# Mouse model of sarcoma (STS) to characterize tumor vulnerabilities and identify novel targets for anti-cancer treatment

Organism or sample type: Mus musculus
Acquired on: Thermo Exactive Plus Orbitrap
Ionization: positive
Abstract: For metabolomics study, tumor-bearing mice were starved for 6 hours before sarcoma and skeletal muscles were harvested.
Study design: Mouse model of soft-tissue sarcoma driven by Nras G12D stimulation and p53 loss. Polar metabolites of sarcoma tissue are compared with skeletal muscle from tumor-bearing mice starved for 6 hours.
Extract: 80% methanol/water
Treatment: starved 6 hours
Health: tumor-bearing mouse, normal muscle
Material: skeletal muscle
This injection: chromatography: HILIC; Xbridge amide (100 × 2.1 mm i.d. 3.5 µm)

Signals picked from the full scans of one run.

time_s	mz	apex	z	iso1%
270	123.989	3.8e4	-	-
270	92.620	2.5e4	-	-
270	521.657	2.1e4	-	-
272	332.332	9.1e4	1	20
272	388.275	7.1e4	-	-
272	272.186	2.0e4	-	-
273	400.275	1.4e5	1	26
273	438.291	1.2e5	1	39
273	369.233	5.6e4	-	-
273	252.678	2.1e4	-	-
274	336.568	7.4e4	-	-
274	504.348	5.8e4	2	54
274	242.284	2.3e4	-	-
274	414.337	2.3e4	-	-
276	764.523	4.4e5	1	51
276	254.259	1.4e5	1	13
276	362.759	1.3e5	-	-
276	770.569	9.2e4	1	57
276	92.509	6.7e4	-	-
276	377.114	5.0e4	1	21
276	242.175	3.3e4	-	-
276	201.112	2.0e4	-	-
277	247.058	1.8e5	1	9
277	412.275	1.1e5	1	28
277	326.378	1.0e5	1	25
277	444.302	3.8e4	-	-
277	142.086	3.7e4	-	-
277	330.228	3.5e4	-	-
277	160.133	3.4e4	-	-
279	358.228	4.2e5	1	28
279	112.051	1.9e5	-	-
279	283.195	5.5e4	-	-
279	199.633	5.0e4	-	-
279	87.174	3.7e4	-	-
279	254.118	2.5e4	-	-
279	261.183	2.3e4	-	-
279	171.138	2.1e4	-	-
279	210.134	2.1e4	-	-
280	429.240	1.1e5	-	-
280	238.228	6.1e4	-	-
280	413.266	4.8e4	-	-
280	298.194	4.6e4	-	-
280	84.285	4.2e4	-	-
280	854.566	3.6e4	-	-
280	282.168	3.3e4	-	-
280	414.215	3.1e4	-	-
280	708.545	3.1e4	-	-
280	253.240	3.0e4	-	-
280	185.115	2.9e4	-	-
280	208.170	2.1e4	-	-
281	344.212	7.5e4	1	24
281	81.394	4.0e4	-	-
281	298.115	3.5e4	-	-
281	323.473	2.8e4	-	-
281	595.381	2.1e4	-	-
281	114.128	2.0e4	-	-
283	790.537	2.1e5	1	56
283	296.212	1.5e5	1	29
283	302.306	3.4e4	-	-
283	84.396	2.8e4	-	-
283	430.961	2.8e4	3	75
283	85.028	2.5e4	-	-
286	209.105	6.4e4	-	-
286	96.922	2.6e4	-	-
286	426.254	2.2e4	-	-
286	120.966	2.1e4	-	-
286	80.948	2.0e4	-	-
287	268.239	3.6e5	1	15
287	212.212	1.3e5	-	-
287	158.191	4.3e4	-	-
287	202.969	3.6e4	-	-
287	377.146	3.4e4	-	-
287	186.222	2.1e4	-	-
287	146.981	2.0e4	-	-
289	706.538	2.9e5	1	41
289	123.055	1.8e5	-	-
289	362.759	1.5e5	2	40
289	242.175	7.7e4	3	53
289	230.248	4.4e4	-	-
289	157.134	3.2e4	-	-
289	225.208	2.4e4	-	-
289	859.606	2.4e4	-	-
289	284.295	2.2e4	-	-
289	230.150	2.0e4	-	-
289	342.337	1.9e4	-	-
290	88.076	4.4e5	-	-
290	81.506	2.6e4	-	-
290	387.220	2.3e4	-	-
290	331.003	2.0e4	-	-
291	111.092	3.5e5	-	-
291	183.186	2.6e5	1	13
291	84.285	2.1e5	-	-
291	246.109	1.7e5	-	-
291	74.097	1.6e5	-	-
291	272.186	1.1e5	-	-
291	301.140	7.2e4	1	19
291	84.283	5.0e4	-	-
291	323.212	3.5e4	-	-
291	782.686	3.1e4	1	50
291	199.194	2.6e4	-	-
293	86.950	2.6e5	-	-
293	422.259	5.8e4	-	-
293	288.290	2.4e4	-	-
294	211.633	5.5e4	-	-
294	189.058	1.9e4	-	-
296	258.170	1.4e5	-	-
296	89.954	8.5e4	-	-
296	84.508	2.9e4	-	-
297	87.063	5.0e5	-	-
297	240.207	4.9e5	1	15
297	88.076	4.5e5	-	-
297	123.055	2.0e5	-	-
297	89.842	1.9e5	-	-
297	87.061	1.3e5	-	-
297	81.394	9.7e4	-	-
297	87.174	7.9e4	-	-
297	342.264	7.5e4	-	-
297	740.524	6.8e4	-	-
297	195.641	5.0e4	-	-
297	228.098	4.4e4	-	-
297	412.239	4.2e4	-	-
297	858.603	4.0e4	-	-
297	81.506	3.5e4	-	-
297	87.841	3.3e4	-	-
297	215.154	2.8e4	-	-
297	670.466	2.5e4	1	63
297	195.892	2.4e4	-	-
297	92.620	2.3e4	-	-
297	809.666	2.0e4	-	-
299	181.170	2.0e5	1	11
299	184.181	1.5e5	1	10
299	84.396	1.5e5	-	-
299	282.218	1.4e5	-	-
299	159.095	1.0e5	-	-
299	455.189	5.8e4	-	-
299	332.243	4.3e4	-	-
299	185.077	3.4e4	-	-
299	239.155	2.1e4	-	-
300	114.066	5.0e5	-	-
300	74.097	1.6e5	-	-
300	223.181	9.8e4	-	-
300	246.098	4.8e4	-	-
301	226.192	1.1e5	-	-
301	171.161	3.1e4	-	-
301	258.149	3.0e4	-	-
303	225.139	3.9e5	1	18
303	782.598	2.2e5	-	-
303	820.527	7.8e4	1	48
303	846.542	2.4e4	-	-
303	171.163	2.3e4	-	-
303	300.290	2.2e4	-	-
303	218.944	2.1e4	-	-
303	185.115	1.9e4	-	-
304	748.527	2.8e5	1	50
304	804.552	2.0e5	1	56
304	89.954	8.8e4	-	-
304	218.078	8.7e4	-	-
304	816.591	6.9e4	-	-
304	741.525	3.3e4	-	-
306	158.165	5.6e4	-	-
306	179.154	2.8e4	-	-
307	270.124	2.2e4	-	-
309	468.441	1.5e5	1	36
309	84.395	8.7e4	-	-
309	227.176	7.5e4	1	20
309	766.535	7.4e4	-	-
309	195.149	4.1e4	-	-
309	808.646	4.0e4	1	38
309	144.150	2.8e4	-	-
309	754.537	2.8e4	-	-
309	213.172	2.7e4	-	-
310	197.165	2.4e5	1	15
310	138.043	4.5e4	-	-
311	137.040	3.0e4	-	-
313	221.170	4.3e4	-	-
313	441.333	2.5e4	-	-
317	171.149	4.7e5	-	-
317	125.000	1.2e5	-	-
317	767.541	4.5e4	-	-
317	137.041	4.2e4	-	-
317	81.506	2.5e4	-	-
317	759.664	2.4e4	-	-
317	307.044	2.3e4	-	-
318	169.134	6.6e4	-	-
320	138.043	9.4e4	-	-
320	156.150	7.0e4	-	-
320	280.155	2.7e4	-	-
320	200.176	2.2e4	-	-
321	817.592	4.1e4	-	-
323	88.076	4.5e5	-	-
323	774.543	1.0e5	1	50
323	189.641	4.5e4	-	-
323	206.118	2.0e4	-	-
324	84.396	4.3e5	-	-
324	792.589	4.2e5	1	49
324	84.508	8.0e4	-	-
324	819.609	4.6e4	-	-
324	778.536	2.2e4	1	61
324	433.782	1.9e4	-	-
326	87.175	1.2e5	-	-
